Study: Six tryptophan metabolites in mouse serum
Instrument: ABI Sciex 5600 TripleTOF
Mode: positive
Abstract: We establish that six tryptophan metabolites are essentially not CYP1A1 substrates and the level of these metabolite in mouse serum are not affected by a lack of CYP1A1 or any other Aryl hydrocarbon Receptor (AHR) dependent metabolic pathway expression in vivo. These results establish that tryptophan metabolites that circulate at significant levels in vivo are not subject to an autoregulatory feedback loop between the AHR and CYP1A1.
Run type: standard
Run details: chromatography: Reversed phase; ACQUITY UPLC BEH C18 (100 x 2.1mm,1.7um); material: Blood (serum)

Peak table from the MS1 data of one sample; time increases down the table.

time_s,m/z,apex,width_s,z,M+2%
411,301.140,1.1e2,45,-,-
411,361.234,9.7e1,12,-,-
411,111.967,6.1e1,36,-,-
411,242.885,5.9e1,26,-,-
411,237.147,5.9e1,12,-,-
411,184.886,5.2e1,33,-,-
414,162.055,1.2e3,7,-,-
414,299.148,3.6e2,21,-,-
414,190.933,3.0e2,40,-,-
414,371.204,2.2e2,12,-,-
414,295.855,1.9e2,12,-,-
414,419.320,1.5e2,17,-,-
414,230.891,1.4e2,17,-,-
414,357.192,1.2e2,26,-,-
414,139.075,1.2e2,48,-,-
414,171.063,8.0e1,21,-,-
414,251.125,7.8e1,36,-,-
414,237.864,7.6e1,40,-,-
414,115.939,7.3e1,29,-,-
414,155.068,6.1e1,17,-,-
416,225.913,7.8e1,43,-,-
416,99.979,5.0e1,29,-,-
416,97.952,4.4e1,29,-,-
418,209.936,7.8e1,21,-,-
421,118.065,1.1e3,10,-,-
421,215.091,1.7e2,24,-,-
421,337.226,9.9e1,14,-,-
421,193.083,8.5e1,52,-,-
421,355.109,7.6e1,24,-,-
421,214.114,7.4e1,48,-,-
421,227.126,6.6e1,14,-,-
423,182.983,2.1e2,10,-,-
423,271.116,2.0e2,43,-,-
423,313.144,1.9e2,14,-,-
423,108.961,1.7e2,14,-,-
423,453.309,1.6e2,24,-,-
423,258.139,1.4e2,14,-,-
423,293.196,1.3e2,93,-,-
423,123.080,1.3e2,21,-,-
423,459.255,1.2e2,40,-,-
423,181.084,8.7e1,38,-,-
425,425.314,3.2e2,21,1,-
425,124.086,2.7e2,10,-,-
425,56.012,2.6e2,116,-,-
425,367.270,2.5e2,109,-,-
425,187.924,2.5e2,12,-,-
425,261.129,2.1e2,21,-,-
425,301.079,1.4e2,14,-,-
425,332.214,1.2e2,14,-,-
425,253.181,1.2e2,14,-,-
425,151.112,1.0e2,31,-,-
425,74.931,9.9e1,17,-,-
425,67.523,8.8e1,12,-,-
425,296.864,8.5e1,17,-,-
428,336.129,8.7e1,83,-,-
428,315.143,8.5e1,26,-,-
428,374.222,5.7e1,24,-,-
428,127.074,3.7e1,19,-,-
430,241.105,4.4e2,19,-,-
430,413.264,2.0e2,14,-,-
430,395.267,9.5e1,29,-,-
430,253.912,7.8e1,17,-,-
430,249.186,7.3e1,26,-,-
430,167.070,5.3e1,24,-,-
430,177.092,4.7e1,26,-,-
433,489.304,1.7e2,12,-,-
433,467.322,1.6e2,29,-,-
433,327.079,1.1e2,21,-,-
433,415.233,1.0e2,59,-,-
433,249.110,9.6e1,48,-,-
433,213.075,8.1e1,14,-,-
433,352.234,7.9e1,17,-,-
433,174.955,6.6e1,14,-,-
433,184.925,6.5e1,31,-,-
433,181.925,6.4e1,21,-,-
433,134.082,4.5e1,14,-,-
433,245.080,4.5e1,17,-,-
435,289.129,3.0e2,12,-,-
435,372.102,1.7e2,12,-,-
435,160.962,1.6e2,12,-,-
435,150.128,1.5e2,10,-,-
435,278.892,1.4e2,10,-,-
435,210.937,1.4e2,19,-,-
435,191.937,1.3e2,21,-,-
435,437.237,1.2e2,24,-,-
435,273.893,1.2e2,14,-,-
435,204.098,1.0e2,17,-,-
435,432.266,9.7e1,12,-,-
435,158.154,8.9e1,24,-,-
435,98.984,7.0e1,21,-,-
435,370.839,6.8e1,17,-,-
435,116.975,6.3e1,19,-,-
435,216.129,5.2e1,14,-,-
437,327.175,9.2e1,17,-,-
437,186.981,7.3e1,14,-,-
437,197.118,5.5e1,21,-,-
440,199.131,1.7e2,17,-,-
440,414.270,5.9e1,14,-,-
440,111.080,5.5e1,24,-,-
440,299.109,4.4e1,19,-,-
442,273.167,7.4e2,29,1,-
442,295.853,6.8e1,17,-,-
444,279.159,8.9e1,38,-,-
444,178.122,7.6e1,19,-,-
444,161.013,5.3e1,12,-,-
447,329.193,4.0e2,40,-,-
447,431.262,3.6e2,29,-,-
447,329.158,3.0e2,17,-,-
447,445.244,2.4e2,38,-,-
447,294.865,2.4e2,12,-,-
447,183.063,2.0e2,12,-,-
447,445.277,2.0e2,26,-,-
447,371.318,1.9e2,26,-,-
447,136.113,1.6e2,17,-,-
447,201.075,1.6e2,38,-,-
447,56.942,1.2e2,17,-,-
447,153.053,1.1e2,48,-,-
447,120.969,1.0e2,10,-,-
447,304.891,8.8e1,17,-,-
447,99.948,7.5e1,26,-,-
447,54.497,5.5e1,17,-,-
449,194.118,4.7e2,12,-,-
449,305.159,4.3e2,14,-,-
449,447.291,2.8e2,17,-,-
449,401.213,2.7e2,14,-,-
449,323.150,2.5e2,14,-,-
449,257.248,2.4e2,17,-,-
449,429.245,2.0e2,21,-,-
449,357.189,1.9e2,26,-,-
449,235.169,1.8e2,12,-,-
449,384.230,1.8e2,17,-,-
449,249.181,1.6e2,26,-,-
449,185.923,1.5e2,14,-,-
449,373.098,1.5e2,21,-,-
449,140.993,1.3e2,45,-,-
449,167.916,1.1e2,36,-,-
452,299.149,8.6e2,10,-,-
452,165.076,3.2e2,19,-,-
452,135.080,2.4e2,17,-,-
452,152.043,1.3e2,14,-,-
452,89.507,8.8e1,43,-,-
452,281.137,8.4e1,57,-,-
452,360.212,8.3e1,14,-,-
452,445.122,8.0e1,26,-,-
452,287.146,7.9e1,26,-,-
452,297.084,6.1e1,26,-,-
454,211.094,2.1e2,12,-,-
454,171.099,1.4e2,26,-,-
454,267.119,1.3e2,21,-,-
454,200.098,1.0e2,33,-,-
454,52.005,5.6e1,48,-,-
454,137.059,5.3e1,10,-,-
456,173.079,2.2e2,12,-,-
456,393.211,1.4e2,24,-,-
456,229.139,1.4e2,19,-,-
456,181.085,1.3e2,10,-,-
456,237.113,1.1e2,17,-,-
456,368.271,1.1e2,21,-,-
456,355.109,1.0e2,38,-,-
456,313.143,9.8e1,19,-,-
456,483.356,9.3e1,50,-,-
459,505.341,3.3e2,29,-,-
459,392.289,3.2e2,21,-,-
459,303.883,2.9e2,17,-,-
459,371.203,2.3e2,12,-,-
459,316.181,2.1e2,17,-,-
459,295.851,1.8e2,10,-,-
459,251.188,1.6e2,19,-,-
459,193.122,1.5e2,24,-,-
459,367.267,1.4e2,17,-,-
459,204.098,1.4e2,10,-,-
459,311.144,1.3e2,31,-,-
459,144.984,1.1e2,38,-,-
459,139.111,1.1e2,26,-,-
459,245.099,1.1e2,29,-,-
459,183.964,9.3e1,14,-,-
459,308.208,6.8e1,21,-,-
459,137.094,6.3e1,14,-,-
463,199.094,5.7e2,40,-,-
463,388.240,6.9e1,17,-,-
463,186.984,6.9e1,31,-,-
466,163.133,2.2e2,12,-,-
466,220.934,5.0e1,21,-,-
468,293.857,1.9e2,45,-,-
468,426.309,1.3e2,40,-,-
468,226.954,1.1e2,26,-,-
468,183.064,1.1e2,29,-,-
468,144.981,9.6e1,21,-,-
468,302.161,9.6e1,17,-,-
468,253.909,9.4e1,62,-,-
468,272.156,9.3e1,12,-,-
468,160.963,8.8e1,19,-,-
468,117.958,8.4e1,48,-,-
468,191.936,7.6e1,55,-,-
468,244.943,7.2e1,21,-,-
468,155.003,6.3e1,21,-,-
468,101.963,5.9e1,38,-,-
468,141.091,5.8e1,14,-,-
468,181.926,5.7e1,26,-,-
471,304.891,1.8e2,14,-,-
